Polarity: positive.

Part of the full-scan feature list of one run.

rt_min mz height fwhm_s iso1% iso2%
17.43 146.978 2.6e1 5 - -
17.43 726.626 2.4e1 6 - -
17.43 339.321 2.2e1 5 - -
17.43 470.451 1.4e1 6 - -
17.44 748.386 6.0e1 3 - -
17.44 933.432 4.3e1 7 - -
17.44 526.486 4.2e1 5 - -
17.44 665.621 4.0e1 8 - -
17.44 934.419 3.6e1 3 - -
17.44 863.516 3.6e1 2 - -
17.44 492.422 2.2e1 7 - -
17.44 542.519 2.2e1 3 - -
17.44 724.602 2.1e1 4 - -
17.45 1001.399 6.9e1 3 - -
17.45 702.626 6.0e1 6 - -
17.45 692.642 5.5e1 3 - -
17.45 788.399 5.0e1 4 - -
17.45 273.163 4.6e1 3 - -
17.45 705.331 4.4e1 3 - -
17.45 1222.649 4.2e1 4 - -
17.45 625.269 2.5e1 4 - -
17.45 579.509 6.1e1 3 - -
17.45 536.486 6.0e1 8 - -
17.45 548.475 5.9e1 6 - -
17.45 556.534 3.9e1 5 - -
17.45 482.442 3.2e1 4 - -
17.45 728.639 3.2e1 4 - -
17.45 746.692 3.0e1 7 - -
17.45 505.410 2.1e1 4 - -
17.45 733.674 2.1e1 4 - -
17.46 616.525 7.1e1 4 - -
17.46 563.490 4.7e1 4 - -
17.46 182.187 3.4e1 6 - -
17.46 960.503 3.0e1 5 - -
17.47 619.550 6.9e1 11 - -
17.47 581.534 6.2e1 13 - -
17.47 526.494 5.2e1 12 - -
17.47 656.564 4.6e1 7 - -
17.47 663.616 4.4e1 6 - -
17.47 720.662 4.0e1 8 - -
